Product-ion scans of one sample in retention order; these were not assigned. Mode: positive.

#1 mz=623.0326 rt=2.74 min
(125.9922, 12.6%), (168.0026, 5.4%),
(186.9628, 4.7%), (248.9794, 6.5%),
(267.9411, 5.1%), (269.9367, 13.2%),
(274.9305, 5.7%), (287.9482, 8.8%),
(288.9306, 5.1%), (289.9434, 15.9%),
(290.9269, 11.0%), (291.9377, 6.9%),
(292.9247, 6.0%), (309.9500, 7.7%),
(311.9484, 5.8%), (329.9575, 8.4%),
(331.9537, 24.6%), (333.9495, 8.4%),
(349.9644, 7.4%), (351.9605, 18.9%),
(352.9438, 6.2%), (353.9537, 7.9%),
(371.9694, 6.1%), (373.9641, 7.5%),
(393.9702, 34.8%), (395.9676, 6.3%),
(413.9773, 20.7%), (415.9724, 19.6%),
(455.9871, 23.2%), (457.9833, 6.9%),
(475.9924, 27.8%), (477.9890, 37.7%),
(540.0063, 75.5%), (541.0076, 9.2%),
(558.0152, 25.1%), (623.0305, 100.0%)

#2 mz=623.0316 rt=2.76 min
(125.9907, 12.2%), (186.9624, 5.1%),
(229.9223, 5.2%), (248.9789, 5.2%),
(269.9367, 12.4%), (274.9322, 7.9%),
(287.9484, 10.3%), (289.9439, 16.4%),
(290.9262, 9.9%), (291.9379, 9.3%),
(292.9258, 7.5%), (329.9592, 8.9%),
(331.9529, 25.7%), (333.9493, 10.3%),
(351.9596, 16.0%), (352.9462, 8.7%),
(353.9545, 10.2%), (373.9618, 8.0%),
(393.9711, 38.2%), (395.9650, 9.8%),
(413.9773, 24.6%), (415.9727, 20.2%),
(455.9871, 25.8%), (457.9853, 7.1%),
(475.9944, 24.8%), (477.9895, 46.3%),
(540.0061, 79.0%), (541.0072, 9.8%),
(558.0163, 30.1%), (623.0320, 100.0%)

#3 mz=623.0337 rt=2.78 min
(125.9919, 11.1%), (186.9622, 6.6%),
(245.9387, 7.4%), (247.9340, 6.6%),
(267.9397, 5.7%), (269.9362, 12.3%),
(274.9334, 8.8%), (287.9484, 8.0%),
(289.9431, 19.6%), (290.9259, 11.6%),
(291.9380, 14.1%), (292.9217, 6.3%),
(309.9537, 8.7%), (311.9493, 9.9%),
(329.9620, 8.2%), (331.9541, 29.0%),
(333.9492, 9.3%), (351.9602, 16.2%),
(352.9443, 10.0%), (353.9553, 8.8%),
(371.9698, 6.4%), (373.9641, 7.0%),
(393.9706, 44.1%), (395.9656, 6.0%),
(413.9764, 28.8%), (415.9727, 23.8%),
(455.9882, 33.7%), (457.9853, 12.1%),
(475.9930, 26.5%), (477.9894, 49.7%),
(540.0067, 78.2%), (541.0121, 11.4%),
(558.0168, 28.1%), (623.0327, 100.0%)

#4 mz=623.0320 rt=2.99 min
(125.9912, 11.4%), (186.9626, 6.2%),
(267.9422, 6.5%), (269.9380, 13.7%),
(274.9342, 8.8%), (287.9488, 10.0%),
(289.9428, 18.3%), (290.9278, 12.5%),
(291.9403, 9.5%), (292.9238, 6.2%),
(309.9495, 6.7%), (311.9478, 5.9%),
(329.9568, 7.8%), (331.9525, 28.1%),
(333.9493, 9.4%), (349.9643, 6.0%),
(351.9599, 18.5%), (352.9434, 9.5%),
(353.9555, 12.5%), (373.9650, 10.1%),
(391.9783, 7.4%), (393.9712, 47.3%),
(411.9825, 7.8%), (413.9774, 26.7%),
(415.9731, 20.4%), (455.9865, 34.3%),
(457.9860, 10.0%), (475.9944, 30.7%),
(477.9889, 45.7%), (540.0060, 82.0%),
(541.0089, 10.5%), (558.0157, 34.9%),
(623.0307, 100.0%)

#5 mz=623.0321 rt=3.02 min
(125.9918, 10.7%), (186.9619, 7.2%),
(204.9744, 4.8%), (245.9376, 4.8%),
(247.9334, 6.4%), (248.9168, 5.4%),
(269.9367, 12.2%), (274.9332, 8.5%),
(287.9488, 7.7%), (289.9438, 17.7%),
(290.9273, 11.4%), (291.9367, 7.1%),
(292.9218, 7.4%), (309.9528, 6.6%),
(311.9489, 7.0%), (329.9579, 6.9%),
(331.9538, 29.8%), (333.9513, 9.7%),
(351.9597, 17.9%), (353.9545, 8.6%),
(354.9381, 5.7%), (373.9635, 10.9%),
(393.9707, 49.9%), (395.9655, 7.7%),
(411.9794, 5.3%), (413.9766, 27.8%),
(415.9723, 19.6%), (455.9873, 28.2%),
(457.9830, 11.1%), (475.9933, 29.3%),
(477.9888, 38.4%), (540.0062, 77.2%),
(541.0086, 10.2%), (558.0169, 26.2%),
(623.0319, 100.0%)

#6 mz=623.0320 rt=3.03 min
(125.9919, 11.8%), (186.9629, 8.1%),
(245.9365, 5.8%), (247.9317, 4.7%),
(267.9410, 7.4%), (269.9380, 12.4%),
(274.9329, 8.8%), (287.9477, 8.4%),
(289.9431, 17.9%), (290.9262, 8.7%),
(291.9372, 11.8%), (309.9525, 5.4%),
(311.9466, 8.8%), (329.9555, 9.1%),
(331.9532, 24.7%), (333.9498, 10.1%),
(349.9635, 7.2%), (351.9601, 24.6%),
(352.9422, 6.6%), (353.9568, 10.5%),
(373.9626, 9.6%), (393.9716, 48.2%),
(395.9661, 8.1%), (413.9774, 22.7%),
(415.9729, 18.3%), (455.9872, 24.5%),
(457.9852, 8.2%), (475.9931, 32.2%),
(477.9893, 39.0%), (540.0054, 85.2%),
(541.0086, 9.5%), (558.0150, 30.1%),
(623.0319, 100.0%)

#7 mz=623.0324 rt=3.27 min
(125.9916, 15.0%), (168.0007, 4.8%),
(186.9633, 6.1%), (245.9377, 7.6%),
(267.9417, 6.7%), (269.9377, 14.2%),
(274.9330, 7.6%), (287.9467, 6.9%),
(289.9427, 21.0%), (290.9272, 9.4%),
(291.9374, 7.8%), (292.9235, 6.0%),
(311.9486, 7.0%), (329.9601, 7.8%),
(331.9539, 25.8%), (333.9500, 10.2%),
(349.9643, 7.0%), (351.9617, 15.3%),
(352.9438, 5.4%), (353.9556, 9.8%),
(373.9663, 7.8%), (391.9747, 6.4%),
(393.9707, 38.3%), (413.9772, 27.4%),
(415.9724, 16.6%), (455.9885, 28.1%),
(457.9863, 9.0%), (475.9946, 26.6%),
(477.9895, 39.9%), (540.0060, 70.6%),
(541.0095, 12.3%), (558.0170, 31.8%),
(623.0318, 100.0%)

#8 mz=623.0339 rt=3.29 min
(125.9911, 13.3%), (186.9620, 5.3%),
(204.9745, 5.6%), (245.9376, 6.8%),
(247.9315, 5.3%), (248.9828, 6.3%),
(269.9364, 12.5%), (274.9315, 7.9%),
(287.9462, 9.3%), (289.9440, 17.0%),
(290.9280, 9.0%), (291.9395, 8.4%),
(309.9552, 7.1%), (311.9460, 6.9%),
(329.9580, 6.7%), (331.9539, 26.4%),
(333.9515, 8.6%), (349.9651, 7.8%),
(351.9618, 21.1%), (352.9451, 8.8%),
(353.9575, 9.5%), (371.9664, 6.9%),
(373.9636, 8.7%), (393.9707, 40.4%),
(395.9683, 11.2%), (413.9768, 26.7%),
(415.9740, 22.0%), (455.9868, 24.5%),
(457.9810, 9.2%), (475.9936, 32.1%),
(477.9895, 38.2%), (540.0056, 73.6%),
(541.0097, 8.7%), (558.0165, 27.6%),
(623.0306, 100.0%)

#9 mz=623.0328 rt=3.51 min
(125.9920, 10.3%), (267.9425, 6.1%),
(269.9381, 11.3%), (274.9328, 6.8%),
(287.9486, 7.9%), (289.9446, 15.6%),
(290.9281, 10.8%), (291.9399, 8.8%),
(292.9241, 5.1%), (309.9529, 7.2%),
(311.9486, 7.9%), (329.9597, 7.8%),
(331.9551, 26.1%), (333.9514, 7.6%),
(349.9654, 6.4%), (351.9611, 19.1%),
(352.9452, 6.5%), (353.9568, 8.5%),
(371.9702, 5.6%), (373.9661, 8.4%),
(391.9767, 6.8%), (393.9718, 45.8%),
(395.9679, 7.9%), (411.9838, 5.6%),
(413.9781, 28.3%), (415.9746, 23.4%),
(455.9889, 36.1%), (457.9846, 11.1%),
(475.9952, 45.0%), (477.9910, 53.9%),
(478.9910, 6.7%), (540.0084, 100.0%),
(541.0110, 14.1%), (558.0190, 43.8%),
(559.0219, 5.4%), (623.0342, 40.6%)

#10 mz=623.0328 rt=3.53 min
(125.9917, 14.3%), (186.9632, 7.2%),
(245.9368, 7.0%), (247.9345, 7.1%),
(267.9416, 7.2%), (269.9382, 15.3%),
(274.9329, 7.9%), (287.9480, 9.5%),
(289.9438, 17.4%), (290.9267, 10.9%),
(291.9402, 7.9%), (329.9581, 6.7%),
(331.9548, 28.3%), (333.9503, 10.2%),
(349.9650, 6.3%), (351.9608, 18.3%),
(352.9434, 7.9%), (353.9570, 11.5%),
(373.9667, 7.0%), (393.9716, 47.3%),
(395.9662, 10.5%), (413.9785, 27.8%),
(415.9708, 19.5%), (455.9883, 26.8%),
(457.9844, 7.5%), (475.9949, 29.0%),
(477.9896, 45.9%), (540.0071, 74.4%),
(541.0102, 9.2%), (558.0168, 29.7%),
(623.0319, 100.0%)

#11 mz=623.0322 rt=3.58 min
(125.9913, 9.9%), (204.9740, 6.5%),
(269.9384, 11.9%), (274.9326, 6.8%),
(287.9497, 9.5%), (289.9438, 17.7%),
(290.9274, 11.7%), (291.9403, 13.1%),
(309.9518, 8.3%), (311.9483, 6.5%),
(329.9571, 9.1%), (331.9538, 24.7%),
(333.9513, 8.6%), (351.9596, 15.6%),
(352.9424, 6.5%), (353.9566, 10.5%),
(373.9641, 7.8%), (393.9705, 39.4%),
(395.9684, 9.7%), (411.9784, 6.3%),
(413.9761, 23.0%), (415.9728, 20.1%),
(455.9872, 30.7%), (457.9831, 7.8%),
(475.9930, 34.3%), (477.9894, 44.6%),
(540.0059, 84.6%), (541.0126, 9.7%),
(558.0168, 34.6%), (623.0315, 100.0%)

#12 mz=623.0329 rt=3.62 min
(125.9917, 9.3%), (168.0016, 4.8%),
(186.9637, 5.6%), (229.9234, 5.6%),
(267.9432, 6.7%), (269.9385, 11.5%),
(274.9322, 6.1%), (287.9479, 9.1%),
(289.9433, 17.7%), (290.9283, 8.3%),
(291.9399, 11.1%), (292.9244, 5.3%),
(311.9474, 5.3%), (329.9571, 8.4%),
(331.9534, 22.3%), (333.9518, 6.7%),
(349.9656, 5.4%), (351.9618, 14.2%),
(353.9586, 8.5%), (373.9644, 7.7%),
(391.9766, 5.3%), (393.9716, 36.3%),
(395.9663, 8.1%), (413.9781, 23.4%),
(415.9740, 19.4%), (455.9878, 24.2%),
(457.9850, 10.8%), (475.9938, 31.0%),
(477.9893, 35.7%), (540.0062, 65.6%),
(541.0104, 8.1%), (558.0168, 25.1%),
(623.0299, 100.0%)

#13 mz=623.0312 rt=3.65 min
(125.9914, 9.9%), (269.9385, 13.9%),
(287.9468, 10.2%), (289.9442, 18.7%),
(290.9276, 8.7%), (291.9385, 11.4%),
(292.9243, 7.2%), (309.9508, 6.8%),
(311.9471, 8.6%), (329.9581, 8.0%),
(331.9548, 30.7%), (333.9507, 5.9%),
(349.9649, 5.5%), (351.9599, 20.0%),
(353.9541, 9.6%), (371.9681, 6.2%),
(373.9642, 10.7%), (391.9725, 6.8%),
(393.9713, 41.1%), (395.9676, 6.1%),
(413.9774, 29.7%), (415.9736, 25.6%),
(455.9870, 28.5%), (457.9855, 9.4%),
(475.9940, 30.9%), (477.9898, 40.9%),
(540.0059, 77.5%), (541.0128, 10.0%),
(558.0145, 32.9%), (623.0319, 100.0%)

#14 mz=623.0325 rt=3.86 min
(125.9918, 12.8%), (245.9362, 8.3%),
(247.9331, 5.2%), (248.9811, 7.2%),
(267.9424, 5.7%), (269.9384, 15.5%),
(274.9338, 8.2%), (287.9472, 12.6%),
(289.9430, 21.4%), (290.9277, 10.8%),
(291.9388, 10.4%), (292.9214, 7.5%),
(309.9510, 10.8%), (311.9458, 9.9%),
(329.9580, 6.9%), (331.9535, 25.0%),
(333.9499, 7.8%), (351.9609, 19.1%),
(352.9435, 7.6%), (353.9543, 8.8%),
(354.9400, 6.9%), (373.9651, 8.2%),
(391.9746, 7.2%), (393.9713, 48.6%),
(394.9732, 7.8%), (395.9666, 8.7%),
(413.9760, 27.6%), (415.9731, 19.5%),
(455.9884, 26.4%), (457.9842, 10.6%),
(475.9945, 36.0%), (477.9900, 45.0%),
(540.0073, 88.1%), (541.0091, 8.8%),
(558.0171, 33.1%), (623.0306, 100.0%)

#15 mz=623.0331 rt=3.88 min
(125.9914, 11.9%), (227.9277, 6.3%),
(247.9332, 6.5%), (269.9371, 10.2%),
(274.9308, 8.2%), (287.9475, 11.8%),
(289.9442, 20.2%), (290.9281, 11.4%),
(291.9393, 10.5%), (311.9473, 8.2%),
(329.9587, 8.1%), (331.9554, 27.5%),
(333.9496, 13.3%), (349.9659, 9.0%),
(351.9616, 19.9%), (353.9572, 13.2%),
(373.9662, 10.7%), (393.9709, 46.9%),
(395.9673, 9.5%), (413.9793, 26.3%),
(415.9722, 19.8%), (455.9903, 30.3%),
(457.9852, 7.4%), (475.9944, 40.6%),
(477.9897, 45.4%), (540.0070, 84.7%),
(541.0118, 9.1%), (558.0195, 29.6%),
(623.0320, 100.0%)

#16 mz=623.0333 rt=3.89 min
(125.9917, 7.8%), (186.9631, 6.5%),
(245.9368, 7.0%), (248.9802, 7.9%),
(269.9362, 11.5%), (274.9337, 7.4%),
(287.9489, 7.3%), (289.9442, 19.2%),
(290.9308, 12.1%), (291.9395, 9.3%),
(309.9522, 6.0%), (311.9473, 8.7%),
(329.9577, 6.7%), (331.9545, 23.4%),
(333.9492, 11.4%), (351.9597, 22.0%),
(352.9411, 6.9%), (353.9555, 12.4%),
(371.9681, 5.7%), (373.9632, 9.8%),
(393.9698, 43.3%), (413.9762, 24.2%),
(415.9726, 21.3%), (455.9886, 24.2%),
(457.9827, 10.2%), (475.9937, 29.4%),
(477.9905, 43.0%), (540.0063, 81.6%),
(541.0088, 14.0%), (558.0172, 28.7%),
(623.0319, 100.0%)

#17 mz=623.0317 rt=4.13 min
(125.9914, 9.7%), (204.9739, 6.9%),
(245.9363, 8.3%), (267.9412, 8.0%),
(269.9365, 15.2%), (274.9332, 8.6%),
(287.9473, 10.6%), (289.9442, 20.6%),
(290.9269, 10.6%), (291.9387, 11.9%),
(309.9515, 6.6%), (311.9470, 9.8%),
(329.9616, 11.5%), (331.9543, 29.2%),
(333.9499, 9.2%), (349.9657, 8.9%),
(351.9622, 25.2%), (353.9573, 10.1%),
(373.9644, 11.7%), (391.9723, 6.9%),
(393.9709, 44.1%), (395.9662, 10.1%),
(413.9769, 29.5%), (415.9731, 27.0%),
(455.9864, 27.8%), (457.9848, 8.7%),
(475.9936, 36.7%), (477.9899, 50.3%),
(540.0063, 79.7%), (541.0098, 12.1%),
(558.0161, 34.4%), (623.0317, 100.0%)

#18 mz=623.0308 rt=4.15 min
(125.9912, 7.5%), (206.9700, 5.4%),
(227.9253, 5.5%), (267.9408, 6.6%),
(269.9368, 13.6%), (274.9327, 7.0%),
(287.9481, 8.1%), (289.9437, 17.6%),
(290.9272, 9.9%), (291.9387, 8.0%),
(309.9523, 8.0%), (329.9584, 8.1%),
(331.9534, 23.2%), (333.9478, 11.2%),
(351.9630, 15.5%), (352.9456, 7.1%),
(373.9663, 10.1%), (393.9710, 41.0%),
(395.9684, 7.8%), (413.9769, 22.6%),
(415.9718, 19.8%), (455.9889, 20.3%),
(457.9822, 8.0%), (475.9933, 29.6%),
(477.9894, 37.2%), (540.0060, 73.3%),
(558.0175, 27.8%), (623.0324, 100.0%)

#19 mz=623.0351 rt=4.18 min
(125.9918, 8.7%), (267.9426, 7.0%),
(269.9382, 10.9%), (287.9487, 8.9%),
(289.9436, 15.4%), (290.9280, 8.5%),
(291.9404, 8.8%), (309.9520, 6.6%),
(311.9472, 10.3%), (331.9542, 24.2%),
(333.9477, 9.0%), (351.9589, 15.0%),
(353.9566, 8.5%), (393.9717, 35.2%),
(413.9763, 26.4%), (415.9733, 20.5%),
(455.9864, 25.1%), (457.9819, 8.5%),
(475.9942, 30.6%), (477.9894, 37.5%),
(540.0062, 67.4%), (541.0082, 9.7%),
(558.0167, 30.2%), (623.0308, 100.0%)

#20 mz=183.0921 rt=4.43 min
(115.0544, 19.5%), (183.0915, 100.0%)

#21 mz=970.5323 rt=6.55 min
(953.5059, 1.8%), (970.5300, 100.0%)

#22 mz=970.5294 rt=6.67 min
(953.5060, 1.7%), (970.5303, 100.0%)

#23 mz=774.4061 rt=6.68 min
(70.0644, 4.3%), (72.0810, 6.2%),
(74.0599, 5.0%), (143.1175, 17.0%),
(171.1135, 14.5%), (203.1021, 8.8%),
(207.0971, 13.6%), (258.1460, 7.3%),
(328.1648, 5.5%), (398.2431, 5.2%),
(774.4063, 100.0%)

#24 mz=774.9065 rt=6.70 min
(72.0799, 5.1%), (74.0596, 6.3%),
(143.1185, 17.7%), (171.1122, 18.6%),
(189.0859, 4.9%), (203.1015, 8.0%),
(207.0972, 16.0%), (258.1456, 6.4%),
(302.1348, 5.8%), (328.1661, 5.3%),
(774.9077, 100.0%)

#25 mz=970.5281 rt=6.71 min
(953.5026, 1.8%), (970.5298, 100.0%)

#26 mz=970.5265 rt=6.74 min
(284.1394, 1.4%), (897.5129, 1.4%),
(953.5032, 1.5%), (970.5298, 100.0%)

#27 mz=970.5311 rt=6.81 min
(897.5093, 1.1%), (953.5057, 1.6%),
(954.5007, 0.9%), (970.5316, 100.0%)

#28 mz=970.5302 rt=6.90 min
(897.5142, 1.3%), (953.5056, 1.8%),
(954.5013, 1.0%), (970.5303, 100.0%)

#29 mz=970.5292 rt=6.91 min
(897.5217, 0.9%), (953.5084, 1.5%),
(970.5303, 100.0%)

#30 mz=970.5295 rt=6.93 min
(112.0863, 0.6%), (897.5106, 1.2%),
(953.5047, 1.9%), (970.5305, 100.0%)

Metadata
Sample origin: Pseudoalteromonas
Instrument: impact II
Study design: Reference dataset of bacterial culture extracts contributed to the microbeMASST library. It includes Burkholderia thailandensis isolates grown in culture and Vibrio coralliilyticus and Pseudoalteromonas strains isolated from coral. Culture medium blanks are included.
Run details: extract: dried (lyophilized) material; material: bacterial culture from coral isolate
Repository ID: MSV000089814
